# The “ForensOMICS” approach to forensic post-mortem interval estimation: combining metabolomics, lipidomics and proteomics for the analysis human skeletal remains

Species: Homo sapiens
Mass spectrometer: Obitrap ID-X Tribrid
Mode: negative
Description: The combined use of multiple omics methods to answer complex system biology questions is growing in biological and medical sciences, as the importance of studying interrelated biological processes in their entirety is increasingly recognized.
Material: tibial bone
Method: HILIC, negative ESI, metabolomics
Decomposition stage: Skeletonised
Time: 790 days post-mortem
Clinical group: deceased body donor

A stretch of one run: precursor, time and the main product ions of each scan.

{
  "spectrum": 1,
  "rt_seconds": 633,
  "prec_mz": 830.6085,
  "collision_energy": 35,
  "x": [94.893, 124.984, 129.148, 130.073, 241.754, 399.947],
  "h": [418, 646, 728, 757, 945, 999]
}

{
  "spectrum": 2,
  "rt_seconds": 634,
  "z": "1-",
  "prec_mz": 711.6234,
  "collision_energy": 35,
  "x": [87.049, 112.888, 232.135, 465.685, 525.310, 627.913],
  "h": [706, 740, 854, 720, 999, 977]
}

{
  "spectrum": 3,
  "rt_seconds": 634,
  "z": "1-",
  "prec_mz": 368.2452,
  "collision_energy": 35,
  "x": [65.980, 69.070, 106.061, 143.894, 177.866, 181.035, 224.076, 241.094, 277.010, 324.092],
  "h": [270, 271, 286, 302, 346, 310, 525, 304, 316, 999]
}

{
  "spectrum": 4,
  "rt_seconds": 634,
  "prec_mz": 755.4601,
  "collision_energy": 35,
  "x": [229.796, 230.858, 357.306, 389.982, 577.357, 619.404, 654.433, 667.702, 709.454, 739.397],
  "h": [128, 127, 125, 150, 999, 417, 121, 135, 899, 155]
}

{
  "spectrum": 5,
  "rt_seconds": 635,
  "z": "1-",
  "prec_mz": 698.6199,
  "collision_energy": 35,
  "x": [127.884, 176.881, 284.066, 353.879, 535.233, 554.088, 598.070, 698.625],
  "h": [383, 302, 328, 311, 353, 372, 472, 999]
}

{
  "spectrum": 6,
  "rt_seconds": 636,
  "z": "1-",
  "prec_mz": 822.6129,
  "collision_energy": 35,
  "x": [98.016, 104.921, 115.920, 137.029, 158.975, 174.201, 252.129, 276.060],
  "h": [411, 344, 715, 507, 999, 430, 509, 544]
}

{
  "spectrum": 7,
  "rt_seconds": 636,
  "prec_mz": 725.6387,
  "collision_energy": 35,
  "x": [280.829, 383.835, 473.526, 645.677],
  "h": [999, 983, 914, 929]
}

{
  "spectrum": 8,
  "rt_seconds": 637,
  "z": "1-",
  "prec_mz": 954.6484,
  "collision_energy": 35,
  "x": [424.751, 490.486, 505.958, 571.080, 642.822, 777.544, 819.581, 891.632, 909.646, 909.740],
  "h": [57, 50, 53, 44, 44, 338, 142, 46, 999, 83]
}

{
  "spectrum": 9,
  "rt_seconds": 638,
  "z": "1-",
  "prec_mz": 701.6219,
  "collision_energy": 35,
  "x": [83.103, 145.137, 174.134, 249.989, 295.989, 585.365, 695.313, 701.627],
  "h": [785, 785, 737, 826, 715, 816, 961, 999]
}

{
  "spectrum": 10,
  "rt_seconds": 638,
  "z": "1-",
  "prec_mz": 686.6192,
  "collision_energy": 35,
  "x": [208.928, 312.075, 430.011, 578.655],
  "h": [804, 734, 876, 999]
}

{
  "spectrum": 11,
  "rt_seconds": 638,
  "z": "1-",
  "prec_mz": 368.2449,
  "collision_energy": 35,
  "x": [62.993, 66.946, 108.093, 127.061, 161.170, 177.977, 199.043, 296.096, 324.092],
  "h": [436, 465, 432, 509, 399, 521, 479, 682, 999]
}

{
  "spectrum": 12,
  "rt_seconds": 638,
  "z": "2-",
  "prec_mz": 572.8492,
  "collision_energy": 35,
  "x": [147.309, 147.319, 164.926, 173.404, 174.955, 232.913, 242.942, 300.901, 368.888, 526.334],
  "h": [524, 264, 983, 999, 784, 705, 392, 589, 637, 336]
}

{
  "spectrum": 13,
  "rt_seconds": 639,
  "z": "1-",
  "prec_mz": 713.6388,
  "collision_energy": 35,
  "x": [247.891, 444.082, 502.865, 577.360, 667.412, 700.761],
  "h": [423, 448, 465, 748, 999, 522]
}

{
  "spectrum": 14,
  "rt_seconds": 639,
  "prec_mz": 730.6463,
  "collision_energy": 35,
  "x": [153.901, 158.925, 242.101, 372.806, 409.018, 462.288, 552.338, 594.387, 684.436, 730.650],
  "h": [68, 71, 76, 68, 74, 755, 698, 455, 999, 397]
}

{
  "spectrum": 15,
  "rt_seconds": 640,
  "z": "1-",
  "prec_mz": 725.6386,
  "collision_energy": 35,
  "x": [136.991, 191.099, 317.013, 491.163],
  "h": [970, 873, 890, 999]
}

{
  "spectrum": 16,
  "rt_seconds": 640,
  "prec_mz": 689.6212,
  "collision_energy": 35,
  "x": [140.170, 171.799, 187.939, 235.732, 313.186, 324.866, 327.016, 553.336, 643.386, 643.515],
  "h": [369, 478, 363, 376, 449, 367, 415, 964, 999, 421]
}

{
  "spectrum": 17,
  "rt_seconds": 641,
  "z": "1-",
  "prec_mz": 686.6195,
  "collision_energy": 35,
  "x": [122.933, 135.172, 199.185, 265.330, 464.071, 480.297, 508.325, 575.951, 640.423, 686.619],
  "h": [205, 235, 199, 236, 233, 308, 556, 222, 599, 999]
}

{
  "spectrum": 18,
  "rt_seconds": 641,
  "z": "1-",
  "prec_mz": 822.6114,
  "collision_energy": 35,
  "x": [100.933, 124.102, 140.858, 144.967, 158.974, 161.944, 250.948, 465.048, 502.418, 688.292],
  "h": [795, 452, 426, 484, 999, 459, 646, 623, 602, 768]
}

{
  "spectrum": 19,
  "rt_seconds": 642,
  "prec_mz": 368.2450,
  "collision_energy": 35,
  "x": [70.944, 76.075, 126.868, 195.869, 224.075, 278.853, 296.096, 324.092],
  "h": [302, 307, 313, 385, 377, 290, 639, 999]
}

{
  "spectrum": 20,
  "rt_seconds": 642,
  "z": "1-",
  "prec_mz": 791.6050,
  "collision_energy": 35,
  "x": [148.826, 224.948, 236.788, 569.660, 627.518, 655.550, 663.826, 699.555, 745.405, 745.599],
  "h": [63, 71, 75, 97, 253, 999, 103, 163, 121, 608]
}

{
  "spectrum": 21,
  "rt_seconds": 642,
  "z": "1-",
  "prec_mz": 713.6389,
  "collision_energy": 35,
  "x": [111.019, 277.094, 381.951, 382.792, 395.763, 468.493, 667.411],
  "h": [718, 875, 784, 897, 918, 921, 999]
}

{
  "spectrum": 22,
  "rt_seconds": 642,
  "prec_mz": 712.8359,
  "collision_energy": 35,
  "x": [172.101, 174.956, 240.100, 304.915, 315.071, 372.901, 440.890, 530.177, 616.686],
  "h": [143, 929, 147, 999, 139, 226, 205, 166, 163]
}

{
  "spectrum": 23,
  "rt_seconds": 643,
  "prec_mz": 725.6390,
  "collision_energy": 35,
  "x": [177.160, 182.005, 216.759, 220.199, 316.772, 323.179, 337.065, 346.325],
  "h": [775, 799, 824, 945, 876, 897, 999, 881]
}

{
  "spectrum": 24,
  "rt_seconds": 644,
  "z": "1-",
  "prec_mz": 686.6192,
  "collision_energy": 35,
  "x": [96.121, 117.981, 151.151, 237.260, 240.268, 376.927, 384.660, 474.257, 508.324, 640.421],
  "h": [279, 299, 273, 282, 322, 285, 286, 289, 999, 722]
}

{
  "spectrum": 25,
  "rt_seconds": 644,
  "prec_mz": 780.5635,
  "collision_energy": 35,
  "x": [122.064, 143.828, 244.192, 258.727, 337.073, 418.179, 598.620],
  "h": [686, 651, 921, 878, 850, 999, 926]
}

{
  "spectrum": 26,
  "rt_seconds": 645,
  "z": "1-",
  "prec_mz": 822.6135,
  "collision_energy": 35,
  "x": [158.975, 220.254, 324.788, 327.390, 489.927, 502.770, 687.487, 761.503, 777.535, 787.831],
  "h": [115, 78, 88, 90, 99, 88, 156, 100, 999, 87]
}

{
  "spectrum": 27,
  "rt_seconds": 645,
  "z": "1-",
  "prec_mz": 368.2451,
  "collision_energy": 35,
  "x": [61.996, 71.054, 161.879, 199.045, 222.991, 224.076, 296.096, 324.092, 324.728],
  "h": [299, 303, 411, 400, 385, 714, 472, 999, 377]
}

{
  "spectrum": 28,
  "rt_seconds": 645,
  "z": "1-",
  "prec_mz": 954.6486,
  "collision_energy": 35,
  "x": [310.975, 462.713, 486.475, 614.285, 777.542, 802.573, 819.582, 866.968, 909.646, 947.844],
  "h": [50, 51, 49, 49, 390, 67, 194, 50, 999, 49]
}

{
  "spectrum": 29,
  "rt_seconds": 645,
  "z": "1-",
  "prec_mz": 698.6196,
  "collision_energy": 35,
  "x": [319.120, 429.102, 485.379, 547.739, 698.625],
  "h": [331, 293, 325, 293, 999]
}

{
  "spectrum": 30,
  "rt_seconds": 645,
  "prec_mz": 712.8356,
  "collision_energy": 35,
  "x": [102.976, 104.967, 174.956, 198.985, 260.859, 304.915, 309.098, 364.872, 372.901, 440.890],
  "h": [130, 127, 655, 138, 130, 999, 136, 172, 238, 277]
}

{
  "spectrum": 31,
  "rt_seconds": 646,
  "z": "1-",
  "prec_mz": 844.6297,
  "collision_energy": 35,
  "x": [137.817, 177.843, 197.956, 223.962, 274.318, 296.303, 332.704, 502.932, 710.365, 798.697],
  "h": [711, 725, 708, 774, 714, 847, 769, 924, 980, 999]
}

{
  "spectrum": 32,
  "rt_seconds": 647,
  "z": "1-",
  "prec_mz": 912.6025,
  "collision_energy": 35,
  "x": [131.026, 377.933, 438.951, 715.417, 724.981, 745.502, 776.547, 866.597],
  "h": [42, 57, 54, 63, 70, 69, 409, 999]
}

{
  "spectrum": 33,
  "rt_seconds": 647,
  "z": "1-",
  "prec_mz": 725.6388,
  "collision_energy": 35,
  "x": [85.408, 88.489, 93.287, 103.170, 173.408, 229.643, 277.537, 277.895, 383.553, 408.410],
  "h": [64, 70, 76, 70, 999, 70, 80, 77, 71, 68]
}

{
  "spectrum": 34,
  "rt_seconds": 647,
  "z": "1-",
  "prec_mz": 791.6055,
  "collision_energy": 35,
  "x": [200.060, 220.178, 264.267, 409.813, 627.519, 648.816, 655.550, 702.119, 745.398, 745.599],
  "h": [81, 79, 103, 88, 408, 88, 924, 92, 108, 999]
}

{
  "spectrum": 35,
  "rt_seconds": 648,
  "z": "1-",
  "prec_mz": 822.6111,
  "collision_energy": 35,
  "x": [306.852, 360.345, 382.989, 413.171, 433.507, 522.944, 759.525, 761.503, 764.837, 777.534],
  "h": [106, 104, 98, 97, 110, 115, 119, 142, 103, 999]
}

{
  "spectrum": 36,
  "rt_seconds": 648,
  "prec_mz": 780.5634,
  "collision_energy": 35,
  "x": [174.955, 227.285, 264.935, 322.759, 379.408, 441.096, 557.195, 569.128, 588.624, 762.211],
  "h": [999, 596, 617, 688, 533, 560, 621, 575, 600, 732]
}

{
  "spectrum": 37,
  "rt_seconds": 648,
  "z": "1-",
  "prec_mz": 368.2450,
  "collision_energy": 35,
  "x": [78.030, 78.038, 86.880, 93.129, 115.958, 217.879, 224.076, 294.992, 296.097, 324.092],
  "h": [506, 437, 400, 472, 434, 436, 999, 501, 807, 788]
}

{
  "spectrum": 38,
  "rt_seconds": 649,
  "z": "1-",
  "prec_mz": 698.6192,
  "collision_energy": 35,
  "x": [105.130, 233.802, 393.870, 596.425],
  "h": [966, 835, 835, 999]
}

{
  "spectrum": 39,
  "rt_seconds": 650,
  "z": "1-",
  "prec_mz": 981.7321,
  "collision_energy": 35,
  "x": [112.985, 141.997, 152.906, 281.247, 314.313, 401.458, 490.500, 913.744, 935.672, 969.830],
  "h": [366, 90, 97, 999, 138, 137, 140, 806, 464, 136]
}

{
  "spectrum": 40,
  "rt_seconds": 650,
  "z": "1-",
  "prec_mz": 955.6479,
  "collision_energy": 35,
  "x": [454.723, 689.929, 776.550, 777.543, 819.582, 857.245, 891.639, 909.646],
  "h": [40, 51, 62, 327, 192, 49, 57, 999]
}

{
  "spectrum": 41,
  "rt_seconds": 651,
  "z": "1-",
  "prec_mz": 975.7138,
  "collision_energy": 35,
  "x": [130.073, 173.086, 291.708, 381.193, 383.209, 411.204, 615.693, 655.326, 764.918, 975.714],
  "h": [55, 53, 60, 89, 241, 97, 76, 74, 72, 999]
}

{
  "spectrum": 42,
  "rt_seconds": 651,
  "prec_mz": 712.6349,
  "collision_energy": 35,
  "x": [142.150, 174.956, 200.064, 279.719, 304.915, 336.789, 372.901, 440.888, 614.662, 643.479],
  "h": [398, 480, 300, 315, 999, 331, 343, 406, 321, 337]
}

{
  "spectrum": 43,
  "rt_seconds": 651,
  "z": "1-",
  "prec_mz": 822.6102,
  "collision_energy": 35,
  "x": [197.032, 198.047, 207.882, 214.923, 257.806, 469.470, 511.376, 522.207, 717.425, 741.396],
  "h": [591, 609, 754, 698, 701, 712, 999, 735, 918, 772]
}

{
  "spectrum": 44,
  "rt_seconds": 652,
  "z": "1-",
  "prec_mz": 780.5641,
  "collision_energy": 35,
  "x": [101.082, 140.850, 149.988, 174.955, 237.236, 304.912, 403.855, 406.436, 515.614, 698.710],
  "h": [301, 416, 504, 560, 490, 999, 643, 569, 663, 624]
}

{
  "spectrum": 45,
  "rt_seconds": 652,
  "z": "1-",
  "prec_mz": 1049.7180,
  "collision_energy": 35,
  "x": [154.970, 197.225, 212.020, 281.247, 303.847, 506.562, 546.569, 560.423, 907.270, 913.744],
  "h": [225, 269, 242, 466, 275, 270, 342, 322, 295, 999]
}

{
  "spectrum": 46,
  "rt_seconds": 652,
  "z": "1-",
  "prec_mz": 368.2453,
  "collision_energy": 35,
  "x": [68.041, 109.943, 147.152, 166.876, 192.797, 197.207, 224.076, 296.097, 324.093],
  "h": [398, 375, 381, 391, 391, 508, 946, 999, 708]
}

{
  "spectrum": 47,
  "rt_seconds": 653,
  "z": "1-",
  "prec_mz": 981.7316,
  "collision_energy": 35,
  "x": [112.985, 171.075, 182.874, 265.032, 281.247, 299.256, 529.436, 913.746, 924.673, 935.668],
  "h": [407, 186, 155, 169, 999, 180, 213, 753, 195, 867]
}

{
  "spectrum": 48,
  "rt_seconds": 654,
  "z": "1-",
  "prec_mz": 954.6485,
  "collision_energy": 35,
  "x": [557.399, 759.525, 777.544, 819.582, 891.627, 903.173, 903.276, 909.646, 920.355, 929.353],
  "h": [43, 57, 325, 188, 47, 43, 42, 999, 43, 46]
}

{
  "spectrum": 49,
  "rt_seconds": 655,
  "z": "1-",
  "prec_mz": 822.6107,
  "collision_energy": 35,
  "x": [89.876, 100.067, 204.912, 402.691, 521.267, 545.257, 667.293, 690.863, 744.338],
  "h": [417, 602, 689, 842, 913, 859, 833, 890, 999]
}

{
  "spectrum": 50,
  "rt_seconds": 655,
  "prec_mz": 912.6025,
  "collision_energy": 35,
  "x": [322.379, 535.102, 604.067, 759.526, 776.547, 866.597],
  "h": [41, 43, 44, 52, 299, 999]
}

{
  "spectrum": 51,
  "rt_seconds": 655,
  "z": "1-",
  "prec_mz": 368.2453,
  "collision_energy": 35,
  "x": [71.019, 87.075, 183.837, 199.045, 221.135, 224.077, 268.067, 273.712, 296.096, 324.091],
  "h": [280, 270, 261, 278, 266, 624, 383, 303, 332, 999]
}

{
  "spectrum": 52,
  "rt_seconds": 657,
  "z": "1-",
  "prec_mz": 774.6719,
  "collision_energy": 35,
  "x": [304.913, 317.089, 338.154, 502.858, 596.378, 698.815, 707.093, 728.478, 738.695, 774.671],
  "h": [224, 140, 164, 225, 235, 151, 145, 439, 999, 387]
}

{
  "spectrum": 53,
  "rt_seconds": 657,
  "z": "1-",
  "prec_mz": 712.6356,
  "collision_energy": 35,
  "x": [99.006, 122.060, 128.883, 165.052, 174.956, 205.062, 218.893, 304.915, 372.902, 712.638],
  "h": [142, 146, 145, 138, 280, 160, 163, 999, 231, 254]
}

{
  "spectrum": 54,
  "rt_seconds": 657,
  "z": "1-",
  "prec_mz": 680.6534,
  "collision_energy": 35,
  "x": [81.661, 82.698, 147.327, 171.514, 173.405, 173.414, 204.812, 269.204, 308.497, 378.514],
  "h": [117, 120, 122, 113, 999, 213, 156, 117, 123, 123]
}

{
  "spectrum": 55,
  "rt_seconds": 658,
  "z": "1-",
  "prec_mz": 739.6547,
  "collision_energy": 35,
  "x": [89.116, 106.996, 142.942, 260.780, 325.388, 354.315, 358.688, 374.384, 429.883, 432.887],
  "h": [475, 482, 791, 784, 999, 938, 942, 930, 989, 902]
}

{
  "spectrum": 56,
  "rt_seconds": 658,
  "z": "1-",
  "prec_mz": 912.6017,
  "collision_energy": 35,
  "x": [269.905, 306.167, 384.300, 497.319, 520.352, 612.348, 759.523, 776.547, 866.597],
  "h": [45, 45, 53, 49, 51, 52, 69, 294, 999]
}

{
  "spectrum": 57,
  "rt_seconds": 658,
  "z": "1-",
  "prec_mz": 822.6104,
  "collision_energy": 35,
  "x": [95.107, 105.861, 109.085, 111.904, 115.992, 172.835, 438.455, 460.802, 461.894, 491.241],
  "h": [490, 729, 575, 557, 540, 739, 934, 999, 947, 829]
}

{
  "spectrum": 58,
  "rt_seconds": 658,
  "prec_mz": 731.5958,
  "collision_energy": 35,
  "x": [152.822, 315.244, 461.308, 462.286, 463.290, 508.685, 553.341, 595.387, 685.438, 731.601],
  "h": [55, 63, 999, 113, 269, 58, 223, 189, 343, 717]
}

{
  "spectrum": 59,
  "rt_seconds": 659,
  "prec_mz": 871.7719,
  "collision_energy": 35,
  "x": [110.975, 153.021, 166.212, 281.247, 307.263, 545.673, 587.209, 589.037, 727.883, 871.773],
  "h": [319, 318, 248, 452, 971, 342, 299, 361, 367, 999]
}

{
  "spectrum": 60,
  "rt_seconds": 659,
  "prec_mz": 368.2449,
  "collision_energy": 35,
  "x": [196.123, 224.076, 289.807, 296.097, 324.092, 346.083],
  "h": [289, 400, 350, 481, 999, 301]
}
